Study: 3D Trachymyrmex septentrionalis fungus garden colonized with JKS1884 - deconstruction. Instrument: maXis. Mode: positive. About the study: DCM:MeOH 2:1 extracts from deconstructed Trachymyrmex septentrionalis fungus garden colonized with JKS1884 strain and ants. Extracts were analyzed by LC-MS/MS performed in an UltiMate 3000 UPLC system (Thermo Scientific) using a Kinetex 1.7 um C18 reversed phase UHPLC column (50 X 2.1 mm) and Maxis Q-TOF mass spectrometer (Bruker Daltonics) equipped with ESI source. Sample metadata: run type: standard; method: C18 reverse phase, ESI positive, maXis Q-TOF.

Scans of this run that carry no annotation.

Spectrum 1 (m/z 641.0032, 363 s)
154.015;23,
172.036;18,
220.941;20,
320.771;21,
423.311;22,
532.204;15,
541.086;15,
602.026;100,
603.028;38,
623.029;27

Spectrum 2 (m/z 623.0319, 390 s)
269.937;5,
287.948;5,
289.943;8,
290.927;5,
291.938;4,
331.956;11,
333.948;4,
351.960;8,
353.956;6,
373.966;4,
393.970;21,
413.977;17,
415.972;14,
455.988;21,
457.986;5,
475.994;25,
477.989;40,
478.988;5,
540.007;100,
541.009;11,
558.017;34,
623.033;88

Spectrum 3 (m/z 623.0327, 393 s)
269.938;5,
289.944;10,
290.930;4,
291.938;5,
331.953;14,
351.959;9,
353.957;6,
373.965;6,
391.973;4,
393.970;24,
395.967;5,
413.975;16,
415.972;15,
455.987;22,
457.983;7,
475.993;24,
477.990;40,
478.991;5,
540.006;100,
541.009;12,
558.017;36,
623.032;90

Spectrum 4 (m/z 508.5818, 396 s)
164.926;13,
175.041;6,
177.055;7,
179.088;6,
189.152;8,
226.039;7,
284.326;13,
322.063;6,
339.102;5,
505.385;7,
508.583;100

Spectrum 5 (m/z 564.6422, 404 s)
141.168;5,
226.951;6,
284.323;5,
300.283;4,
313.208;4,
313.353;6,
366.316;5,
546.603;4,
561.394;15,
562.402;11,
564.648;100

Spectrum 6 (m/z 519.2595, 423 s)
101.064;6,
164.927;5,
202.104;4,
251.044;6,
282.004;4,
307.111;7,
309.116;5,
324.219;4,
331.176;5,
363.172;6,
460.976;5,
519.258;100

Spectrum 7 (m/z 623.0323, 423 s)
269.937;5,
289.943;8,
290.928;5,
291.938;6,
329.956;6,
331.955;12,
351.959;10,
353.955;5,
373.962;5,
393.970;28,
395.967;5,
413.978;19,
415.973;15,
455.987;22,
457.984;8,
475.993;25,
477.990;43,
478.990;5,
540.007;100,
541.010;14,
558.017;37,
623.033;90

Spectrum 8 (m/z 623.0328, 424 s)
269.936;5,
289.943;7,
290.927;5,
291.937;4,
331.953;11,
333.948;5,
351.961;9,
353.957;5,
373.965;5,
393.970;24,
395.969;5,
413.978;16,
415.971;13,
455.988;21,
457.981;6,
475.994;23,
477.990;37,
540.006;100,
541.008;11,
558.017;36,
559.019;5,
623.033;84

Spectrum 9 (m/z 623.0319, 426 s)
125.992;5,
269.939;6,
287.947;5,
289.944;6,
291.937;6,
331.954;13,
351.960;11,
353.953;5,
373.967;5,
393.969;27,
395.964;5,
413.976;16,
415.971;16,
455.987;26,
457.982;7,
475.993;27,
477.989;46,
478.987;6,
540.005;100,
541.008;14,
558.015;36,
623.033;90

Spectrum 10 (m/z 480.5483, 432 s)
168.062;4,
200.149;8,
234.158;5,
256.306;12,
349.150;5,
367.294;5,
397.195;5,
425.827;4,
442.870;5,
480.549;100

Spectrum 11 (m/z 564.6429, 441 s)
105.072;2,
109.089;1,
158.963;1,
162.058;1,
166.050;1,
168.968;1,
173.125;1,
226.237;1,
256.271;1,
282.250;1,
282.278;2,
284.328;3,
291.240;1,
298.276;1,
311.295;1,
312.314;1,
312.363;3,
329.355;1,
340.359;1,
340.387;2,
562.614;1,
564.641;100

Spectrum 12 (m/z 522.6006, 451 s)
110.069;7,
164.931;7,
167.997;6,
180.886;5,
184.056;6,
214.077;6,
253.124;6,
267.274;7,
268.291;7,
284.327;5,
311.034;6,
321.065;6,
403.144;8,
445.791;6,
520.578;9,
522.597;100

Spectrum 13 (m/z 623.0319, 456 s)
125.993;5,
287.947;6,
289.942;8,
290.925;5,
311.947;4,
329.960;4,
331.953;16,
351.959;9,
353.955;5,
393.970;24,
395.969;5,
413.977;18,
415.974;14,
455.987;21,
457.986;6,
475.995;20,
477.988;43,
478.989;4,
540.006;100,
541.008;11,
558.016;36,
623.032;90

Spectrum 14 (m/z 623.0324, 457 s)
125.993;5,
269.938;4,
287.948;4,
289.943;6,
290.924;5,
331.954;12,
349.964;4,
351.961;9,
353.954;5,
373.963;4,
393.969;22,
413.977;16,
415.971;14,
455.987;21,
457.982;7,
475.993;23,
477.989;42,
478.990;6,
540.006;100,
541.011;13,
558.016;38,
623.032;84

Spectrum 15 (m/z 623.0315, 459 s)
125.992;6,
287.949;4,
289.943;8,
290.929;4,
329.959;5,
331.952;11,
333.950;5,
351.958;8,
353.955;5,
373.966;5,
393.970;24,
413.977;16,
415.971;14,
455.987;20,
457.984;5,
475.993;26,
477.989;42,
478.991;5,
540.006;100,
541.009;13,
558.017;36,
623.032;94

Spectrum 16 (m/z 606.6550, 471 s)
123.118;4,
135.045;4,
158.962;4,
193.189;5,
267.264;10,
268.269;4,
281.232;5,
296.324;5,
314.296;4,
323.328;12,
352.393;12,
381.290;4,
421.386;4,
520.241;4,
545.340;4,
590.658;10,
604.670;10,
606.656;100

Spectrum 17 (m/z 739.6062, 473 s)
120.962;5,
144.103;4,
146.983;7,
164.008;8,
184.081;4,
227.033;4,
227.128;4,
236.151;6,
257.192;4,
309.129;5,
323.165;7,
381.062;4,
381.296;100,
382.301;19,
474.379;11,
481.341;4,
577.539;7,
585.395;4,
641.529;4,
697.482;9,
736.621;12,
737.608;9

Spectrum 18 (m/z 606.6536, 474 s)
95.087;4,
137.098;4,
159.119;3,
189.056;3,
199.003;4,
245.109;3,
267.232;3,
267.265;4,
271.308;3,
290.141;3,
296.301;3,
298.307;3,
323.328;7,
324.329;3,
340.375;3,
352.386;4,
561.408;3,
590.646;5,
604.662;9,
606.657;100

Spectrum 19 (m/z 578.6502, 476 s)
123.116;47,
176.070;51,
204.066;44,
216.917;39,
267.269;68,
268.269;40,
268.293;43,
270.310;65,
279.230;48,
282.971;49,
283.285;40,
295.302;75,
296.303;61,
309.100;53,
335.218;48,
352.399;44,
443.370;43,
502.490;58,
576.645;100

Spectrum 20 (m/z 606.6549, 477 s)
123.123;3,
137.140;5,
149.105;3,
150.984;3,
200.950;4,
202.993;4,
206.084;3,
239.083;3,
241.043;3,
253.080;4,
267.257;6,
284.322;4,
296.325;3,
302.199;3,
323.331;5,
324.333;6,
340.394;3,
352.388;8,
384.231;4,
436.271;4,
604.636;6,
606.653;100

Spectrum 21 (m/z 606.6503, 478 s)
140.068;3,
155.011;3,
173.141;4,
219.074;4,
225.041;3,
236.075;2,
237.092;3,
263.154;2,
265.253;4,
267.240;3,
267.274;3,
269.278;3,
296.291;3,
297.336;3,
323.329;3,
324.342;6,
340.398;4,
352.395;4,
353.376;3,
590.648;3,
604.668;4,
606.655;100

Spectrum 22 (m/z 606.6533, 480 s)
113.062;3,
137.087;3,
173.096;3,
221.115;4,
242.283;4,
253.080;3,
267.267;7,
282.309;3,
284.334;3,
298.321;3,
323.330;5,
324.346;3,
352.403;3,
353.384;3,
356.372;3,
507.399;4,
590.631;4,
591.583;3,
591.680;3,
604.621;4,
604.654;3,
606.653;100

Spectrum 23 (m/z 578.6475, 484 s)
109.099;22,
147.076;20,
201.129;32,
264.238;21,
268.301;23,
270.316;32,
271.325;36,
295.298;32,
295.324;19,
296.322;26,
310.360;26,
312.366;19,
323.331;33,
324.353;29,
326.375;30,
341.400;21,
352.387;20,
460.343;27,
562.597;37,
576.644;100

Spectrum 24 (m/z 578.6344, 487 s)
95.090;8,
137.132;7,
184.895;7,
240.236;6,
253.091;6,
268.291;8,
270.311;7,
284.337;9,
312.364;5,
313.378;5,
314.295;7,
324.387;6,
560.606;8,
576.633;12,
578.633;100

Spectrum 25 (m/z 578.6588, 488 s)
97.101;8,
105.071;7,
140.141;6,
145.089;5,
173.005;6,
222.044;7,
227.082;5,
265.259;6,
268.291;7,
270.312;7,
282.283;7,
295.021;6,
296.331;12,
323.323;7,
324.360;18,
326.389;8,
340.389;7,
461.286;6,
575.361;7,
576.593;9,
576.655;17,
578.653;100

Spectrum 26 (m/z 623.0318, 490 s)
125.993;5,
269.937;5,
287.948;5,
289.942;5,
331.952;15,
351.959;10,
353.953;6,
373.966;5,
393.969;25,
395.966;4,
413.975;15,
415.972;19,
455.985;23,
457.979;6,
475.991;27,
477.989;38,
540.005;100,
541.007;10,
558.017;37,
559.017;4,
620.706;13,
623.032;96

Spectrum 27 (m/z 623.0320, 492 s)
287.946;6,
289.943;6,
291.940;5,
329.956;4,
331.954;10,
333.951;4,
351.960;7,
353.955;4,
393.969;18,
395.964;5,
413.977;12,
415.971;13,
455.987;21,
457.982;7,
475.992;21,
477.990;35,
478.989;7,
540.005;91,
541.008;11,
558.017;31,
620.707;13,
623.032;100

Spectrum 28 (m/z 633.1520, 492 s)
173.127;5,
174.046;4,
184.880;4,
223.065;12,
224.073;6,
225.056;8,
226.041;5,
239.115;4,
258.222;4,
285.011;6,
287.015;5,
299.059;7,
300.058;6,
324.323;6,
329.234;10,
355.077;4,
355.235;4,
356.070;10,
357.071;16,
358.066;8,
631.469;6,
633.153;100

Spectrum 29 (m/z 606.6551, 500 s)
110.105;3,
173.129;2,
184.894;4,
206.896;2,
213.164;2,
267.272;11,
281.221;2,
283.314;2,
284.341;4,
287.202;2,
296.289;4,
296.330;3,
298.348;4,
323.332;10,
324.342;4,
326.382;3,
340.395;4,
352.398;3,
353.402;4,
590.666;2,
604.681;4,
606.656;100

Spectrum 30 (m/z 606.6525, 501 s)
95.092;3,
135.082;2,
135.117;2,
179.177;2,
189.078;2,
200.948;2,
267.273;5,
285.334;2,
296.328;7,
298.344;2,
323.199;3,
323.335;6,
325.344;2,
352.395;5,
353.225;2,
437.197;2,
469.357;2,
485.746;2,
590.659;3,
604.636;3,
604.679;2,
606.653;100
